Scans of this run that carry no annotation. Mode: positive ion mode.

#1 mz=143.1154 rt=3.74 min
strong (>30%): 115.0530
medium (5-30%): 117.0601 118.0581 112.9640 100.9289 116.9655 100.9404 118.9417 116.0593 112.0181 128.0469 132.0666 104.0463 129.0420 100.0718 117.8681 127.0528 118.0913 141.0477
weak (<5%): 97.9671

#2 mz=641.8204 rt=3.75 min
strong (>30%): 641.8217 314.1708
medium (5-30%): 217.1181 380.1723 269.1068 315.1731 485.2389 485.7398 380.6729 244.1279 397.1652 471.2389
weak (<5%): 428.6988 639.8147 533.7652 363.1785 524.3109 341.2192 366.1726 576.3030 638.4227 534.2695 486.2469 491.2378 270.1086 316.1461 116.0692 183.1507 316.1768 414.7012 511.7691 573.3148 195.1123 366.6754 639.3298 314.2084

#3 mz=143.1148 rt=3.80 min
strong (>30%): 115.0518 117.0547
medium (5-30%): 128.0476 116.0584 117.0679 101.0352 103.0511 125.0023 141.1155 119.0481 129.0450 97.9658 114.0453 102.0300 130.0400 98.9547 99.9518 114.9470

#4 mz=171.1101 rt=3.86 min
strong (>30%): 169.0759 115.0518
medium (5-30%): 142.0639 168.0676 141.0550 116.0463 140.0468 104.0484 96.0794 167.1164 121.0735 149.1080
weak (<5%): 130.0063 135.0954 117.9430 124.1071 122.0839 155.1199 109.9886 130.0661 111.9564 138.1096 107.0042 169.0497 137.1039 107.0596 118.0578 143.0708 108.0808 149.9777 168.1038 130.9640 133.9539 156.9458 106.9886 96.0399

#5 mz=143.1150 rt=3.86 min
strong (>30%): 117.0558 128.0493 115.0529 116.0590 97.9669 103.0541 129.0678 139.9830 118.0586
medium (5-30%): 98.9519 129.0420 101.0361 121.0579 129.1281 127.0540 130.0376 105.0690 115.0386 116.8908 132.9324

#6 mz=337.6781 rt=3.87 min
strong (>30%): 244.1288 143.1167
medium (5-30%): 147.0753 233.1283 171.1127 130.0485 227.1024 261.1231 245.1328 136.0742
weak (<5%): 144.1196 129.1013 234.1311 115.0847 110.0694 268.1644 120.0794 244.1648 262.1259 246.1344

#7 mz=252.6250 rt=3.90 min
strong (>30%): 120.0793 110.0694
medium (5-30%): 166.0609 103.0523 156.0751 130.0634 183.1483 116.0683 129.1010 223.1557 112.0849 235.1198 193.1072 138.0631 147.1110 121.0839 178.1329 234.1250 95.0581 104.0511
weak (<5%): 190.1322 250.2222 244.1670 98.0585 206.1302 181.1345 115.0529 133.0670 97.0735 148.0516 157.0988 162.0959 185.1026 242.1866 227.1412 130.0863

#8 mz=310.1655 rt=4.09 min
strong (>30%): 244.1654 104.0511
medium (5-30%): 217.1332 147.1116 129.1009 120.0789 251.1210 245.1289 245.1683 226.1547 130.0851 130.0488 279.1156 245.1490 244.1289 300.1701 286.1647
weak (<5%): 106.0472 147.0754 206.0997 310.1683 218.1347 212.1385 116.0692 115.0851 101.0695 105.0531 227.1041 101.1058 252.1245 181.0955 201.1058 110.0695 148.1159 175.0916 102.0531

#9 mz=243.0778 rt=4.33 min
strong (>30%): 154.0725 120.0797 110.0694
medium (5-30%): 103.0529 105.0674 153.0650 172.1110 98.0582 155.0761 116.0684 178.1333 95.0591
weak (<5%): 121.0808 125.0700 126.0759 99.0533 181.0775 224.0948 97.0382 173.1125 112.0839 223.1581 95.0477 159.0882 116.0301 130.0632 138.1280 189.1344 157.1092 130.0861 98.0435 136.0802 234.1285 97.0746 109.0727 111.0890

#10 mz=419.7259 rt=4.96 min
strong (>30%): 230.1132
medium (5-30%): 337.2231 365.2181 155.0804 217.1333 183.1490 213.0867 399.2025 245.1282 252.1341 231.1161 133.0596
weak (<5%): 338.2262 366.2209 240.1701 400.2056

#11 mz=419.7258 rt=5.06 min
strong (>30%): 230.1133
medium (5-30%): 337.2232 365.2174 217.1340 245.1284 155.0804 399.2029 213.0865 183.1484 231.1163 252.1334 116.0694 366.2195 338.2249
weak (<5%): 149.0219 133.0592 240.1708 185.1643 129.1003 229.1534 211.1436 213.1595 188.0700 185.0921 120.0790 110.0702 342.1811 167.0816

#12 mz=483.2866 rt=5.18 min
strong (>30%): 215.1387
medium (5-30%): 211.1439 183.1490 216.1420 474.2827 316.1868 417.7396 474.7817 483.2870 308.1971
weak (<5%): 376.2212 367.2162 415.7433 421.2802 418.2413 424.7481 316.6921 409.2433 230.1138 479.7576

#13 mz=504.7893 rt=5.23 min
strong (>30%): 230.1133
medium (5-30%): 231.1161 213.0868 468.2451
weak (<5%): 116.0689 226.1182 504.7899 339.2016 229.1543 329.1819 133.0598 438.2713 325.1873 197.1284

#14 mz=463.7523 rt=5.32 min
strong (>30%): 245.1131
medium (5-30%): 246.1162 197.1279 169.1335 455.2637 342.1819 101.0693 441.2484 217.1330 227.1030
weak (<5%): 148.0598 116.0685 341.6993 358.2114 427.2716 120.0796 209.0920 229.1547 355.1612 456.2686 463.7531 102.0529

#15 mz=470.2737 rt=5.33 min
strong (>30%): 229.1544
medium (5-30%): 470.2745 404.7268 230.1575 217.1337 342.2015 245.1276 405.2286
weak (<5%): 155.0804 390.7301 356.2014 183.1485 410.2501 376.2226 342.7045 127.0851 116.0696

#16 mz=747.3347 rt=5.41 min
strong (>30%): 747.3381 244.1653
medium (5-30%): 357.1115 215.1385 245.1687 340.1615 226.1551 229.1543 147.1113 653.3626 453.2447 129.1009 232.0642 226.1191
weak (<5%): 638.3499 635.3499 428.2124 217.1333 358.1151 260.0587 391.2334 316.1867 329.1161 504.1789 130.0846 530.2967 155.0803 425.2507 244.1290 409.2425 488.2874 173.1279 245.1285 537.3031 230.1131 341.1802

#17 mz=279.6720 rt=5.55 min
strong (>30%): 110.0713 115.0533 120.0821 129.1034 242.1147 109.1003 265.2523 100.0730 264.8614 181.1316 147.1116 107.0489 259.1784 219.0950 205.1001 249.0923 105.0318 175.0719 165.1613 198.1121 201.0450 143.0799 152.0333 105.0686 113.1137 241.1655 263.2330
medium (5-30%): 209.1271 210.1633 216.0274 258.1397 130.0631 137.1319 190.0741 227.1716 235.1094

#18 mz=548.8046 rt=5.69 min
strong (>30%): 230.1131
medium (5-30%): 235.1438 231.0976 365.2179 316.1499 337.2229 263.1382 231.1154 213.0866 136.0742 419.7272 245.1274 211.1436 183.1488 326.2071 171.1489
weak (<5%): 116.0694 215.1392 449.7371 217.1333 405.2135 227.1025 199.1441 439.2923 360.1905 507.2621 399.2012 229.1542 420.2246 252.1353 199.1074 366.2212 155.0801 133.0590 450.2388 317.1528

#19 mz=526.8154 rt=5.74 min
strong (>30%): 526.8170 229.1541
medium (5-30%): 441.7643 442.2650 116.0690 474.7447 524.2789 461.2700 230.1573 470.2740 425.2105 171.1129
weak (<5%): 213.1235 524.7805 442.7680 245.1145 183.1491 169.1329 425.7083 197.1273 398.7447 426.2133 376.2173 461.7735 475.2454 470.7769 525.2836 244.1295 313.6916 171.1486 302.1487 211.1434 412.7439 143.1168 399.2469 155.0797

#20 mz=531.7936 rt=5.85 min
strong (>30%): 215.1385 326.2070 229.1548
medium (5-30%): 183.1127 183.1485 216.1415 417.7413 409.2422 211.1441 308.1970 116.0689 244.1294 195.1124 155.0802 217.1353
weak (<5%): 126.0533 418.2385 391.2339 294.1831 101.0689 211.1088 426.2707 167.1174 310.6741 197.1286 308.1601 136.0754 368.2080 305.6815 312.1920 126.0907 230.1127 230.1574 365.2191 296.6755 169.1323

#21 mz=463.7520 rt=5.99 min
strong (>30%): 116.0686 407.6755 229.1535
medium (5-30%): 120.0796 215.1381 326.2051 408.1794 213.1248 244.1280 104.0512 155.0812 245.1118 211.1449 230.1591 213.0869 197.1280 263.1376 166.0863 183.1506 110.0699 200.1404 225.1989 362.2101 117.0727 186.1260 234.1212 169.1364 254.1506 133.0591 227.1018 376.1994 136.0742 461.2871 325.1846 407.7292 270.1212

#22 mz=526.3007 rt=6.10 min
strong (>30%): 229.1543 116.0692 136.0741 215.1387 312.1685 235.1453 526.3018
medium (5-30%): 395.2272 217.1342 244.1294 183.1483 171.0912 110.0699 120.0796 227.1545 326.2080 348.2015 413.2173 263.1385 251.1486 245.1278 155.0822 211.1446 393.7506 129.1022 383.2274 158.0845 144.0785 396.2301 392.2325 313.1720 230.1122 197.1274 236.1448 127.0853 181.0971

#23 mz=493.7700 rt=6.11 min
strong (>30%): 116.0692
medium (5-30%): 235.1438 263.1391 229.1545 365.2185 136.0746 337.2234 399.2018 480.2791 215.1382 379.6972 217.1339 245.1287 183.1498 117.0695 211.1434
weak (<5%): 155.0810 378.1664 360.1913 366.2206 120.0800 362.7026 252.1337 244.1279 422.2422 236.1481 171.1495 383.2259 326.2086 201.1225 380.1997 213.1589 230.1580 436.2403 331.1701 264.1447

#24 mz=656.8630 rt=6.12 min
strong (>30%): 244.1288 245.1136 116.0692 656.8680
medium (5-30%): 230.1125 499.2945 229.1542 263.1389 215.1397 326.2065 499.7968 583.3216 211.1445 227.1011 136.0747 496.3105 311.1707 147.0756 332.1445 397.2433 441.7610 440.2484 316.1507 344.1821 553.3339 212.1028 243.1323 356.2160 455.2804 169.1341 207.0782 556.7733 183.1478 599.3348 120.0791 360.1914

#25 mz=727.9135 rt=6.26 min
strong (>30%): 213.1230
medium (5-30%): 245.1125 229.1535 230.1141 214.1257 116.0693 326.2074 624.3708 244.1299 344.1830 215.1359 583.3235 325.1868 312.1921 725.3618 724.3622
weak (<5%): 467.7806 516.8054 197.1283 638.3445 383.2310 440.2521 409.2399 183.1496 327.2083 639.3508 354.1636 341.1783 169.1339 424.2532 227.1003 724.9393 211.1447 584.3192 623.3640 212.1031

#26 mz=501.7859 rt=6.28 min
strong (>30%): 229.1547 383.2285 213.1595 185.1648
medium (5-30%): 136.0743 501.7872 245.1295 376.2220 399.2022 286.1762 384.2305 217.1333 155.0814 230.1581 244.1293 214.1629 120.0790 408.1915 326.2055 436.2375 400.2043 186.1681 261.1228 116.0691
weak (<5%): 387.7102 473.2784 137.0777 377.2256 233.1301 395.7103 268.1652 380.1971 263.1378 492.7810 396.2090 310.2121

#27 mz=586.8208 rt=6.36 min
strong (>30%): 392.1817 166.0870 215.1392 229.1550 583.3248 245.1141 120.0795 227.1017 199.1437 116.0693 171.1486 487.7533
medium (5-30%): 199.1072 584.3229 488.2550 405.2148 393.1838 292.1634 326.2093 391.2187 472.2902 405.7149 455.2639 183.1499 277.1171 263.1373 211.1429 576.3522 342.1823 230.1126 520.2407 295.1290 185.1654 340.6909 217.1329 488.7538

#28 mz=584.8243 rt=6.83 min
strong (>30%): 230.1136
medium (5-30%): 425.3108 331.2014 360.1930 231.1151 365.2167 303.2075 116.0692 337.2233 575.3223 229.1550 213.0848 312.2267 244.1294 344.1790 183.1496 426.3120 583.3224
weak (<5%): 133.0602 366.2182 576.3191 263.1388 245.1137 133.0838 215.1399 326.2029 413.7259 399.2032 241.1570 332.2045 268.2025 456.2735 213.1592 225.1586 581.3420 361.1982

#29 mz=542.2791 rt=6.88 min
strong (>30%): 528.2824 136.0748 229.1561 437.2110 485.7369 183.1489 528.7832 337.2246 365.2182 116.0684 155.0809 486.2407 284.1609 468.7445 542.2781 245.1130 475.2216 312.1551 437.7132 187.1087
medium (5-30%): 408.6978 244.1275 476.2218 399.2032 213.0878 338.2270 367.1685 200.1379 230.1130 215.1378 261.1248 285.1635 342.1804 447.2216 217.1334 120.0803

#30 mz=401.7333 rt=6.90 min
strong (>30%): 229.1539 330.1922
medium (5-30%): 197.1026 231.1473 134.0960 243.1494 285.1693 302.1981 313.1653 273.1757 146.0948 217.1296 120.0805 119.0846 152.0818 214.1230 123.0906 116.0679 188.1420 130.0852 172.1315 291.1694 331.1882 390.2141 153.0669 230.0954 230.1587 183.1481 274.1683 232.1510 140.0843 147.0710 225.1964 135.0981 155.0823 193.9943

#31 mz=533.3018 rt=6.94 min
strong (>30%): 245.1125
medium (5-30%): 229.1537 342.1806 211.1803 455.2643 246.1152 239.1743 456.2659 116.0689 533.2994
weak (<5%): 347.2215 101.0693 247.1175 336.2268 302.1519 399.2038 242.1492 427.2703 203.1448 326.2039 472.2943 360.1906 530.2953 120.0799 355.7333 356.1442 244.1247 217.1316 347.7224 314.1868 155.0831 356.2367

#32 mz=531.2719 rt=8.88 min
strong (>30%): 133.0845 177.1122 109.0737 119.0834 124.0797 102.0655
medium (5-30%): 131.0876 101.0580 103.0734 153.1006 146.0921 116.0819 191.1275 147.1014 204.1353 180.1069 158.0912 175.1142 138.0956 221.1374 168.1072 115.0743 205.1440 151.0844 129.0901 163.1009 197.1268 134.0872 235.1533 160.1099 437.1959 164.0914 178.1143 179.0984 182.1218 144.0767

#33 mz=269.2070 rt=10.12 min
strong (>30%): 98.9831 269.2071 267.1932
medium (5-30%): 252.2293 95.0849 144.0805 109.0991 139.0367 226.1509 211.1369 214.9579 224.1399 107.0866 119.0811 234.2327 109.0662 113.0612 132.0866 118.0651 168.9788 110.0709 97.0078 121.0994 156.9836 228.1755 124.1294 125.0597 145.0835 181.0867 228.8858 233.9978 266.2834 188.9559 210.0701 217.8737 205.9688

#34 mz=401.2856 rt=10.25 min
strong (>30%): 401.2870
medium (5-30%): 296.2939
weak (<5%): 398.3011 133.0840 297.2968 397.2934 119.0857 158.0899 239.2292 240.1538 134.0868 170.0076

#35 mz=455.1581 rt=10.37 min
strong (>30%): 455.1597 119.0840
medium (5-30%): 120.0870 135.0778 371.1610 107.0830 263.1272
weak (<5%): 149.0165 313.2726 372.1655 111.0442 282.2765 435.1831 117.0666 129.0540 136.0807 196.2050 260.9752 157.0816 436.1804 419.1848

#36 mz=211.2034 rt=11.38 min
strong (>30%): 154.0694 114.0889 130.9999 98.0598 183.1494 109.0625
medium (5-30%): 98.9712 120.0824 108.0752 209.1270 142.0630 95.0835 99.0629 141.0678 121.0761 193.0771 155.1524 180.0807 185.9883 105.0436 126.0795 138.1294 149.0130 169.0861 124.0775 185.1606 109.1005 170.0936 180.9985 145.0632 186.0336

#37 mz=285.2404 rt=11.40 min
strong (>30%): 285.2401 283.2642 109.1005 95.0824 229.1257 121.0988 113.0600 181.1556 136.0955 151.1508 119.0827 130.0674 123.1164 128.9799 101.0840 114.9737 137.0722 182.9134 100.1138 216.0114 236.1412 107.0839 214.8889 195.9931 241.0461 213.8929 231.8722 161.0101 134.0965 120.0789 211.9471 97.0670 169.1029
medium (5-30%): 211.2066 242.2509 148.1195

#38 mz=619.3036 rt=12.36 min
strong (>30%): 619.3058
medium (5-30%): 119.0842 601.2967 120.0873
weak (<5%): 602.2980 133.0631 311.1676 312.1720 485.2363 437.1906 603.2924 598.3328 599.3228 121.0906 337.3093 330.1782 200.0783 580.3145 304.2603 157.0680

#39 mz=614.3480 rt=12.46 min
strong (>30%): 119.0839
medium (5-30%): 311.1674 133.0638 120.0874 225.0941
weak (<5%): 157.0664 329.1743 128.9517 597.3243 111.0422 129.0535 184.8860 175.0782 601.2966 133.0850 598.3301 461.2361 243.1044 157.1029 119.0154 187.0774 105.0670 553.2567 241.0890

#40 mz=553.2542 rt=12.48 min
strong (>30%): 553.2553 119.0842
medium (5-30%): 120.0874
weak (<5%): 133.0630 419.1821 263.1286 532.2791 264.1299 134.0679 111.0417 121.0909 533.2813 420.1860 265.1345

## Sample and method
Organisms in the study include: Xenorhabdus, Photorhabdus
Instrument: impact
Preparation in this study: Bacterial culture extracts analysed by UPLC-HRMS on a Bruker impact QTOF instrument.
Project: Xenorhabdus Photorhabdus GoetheUni
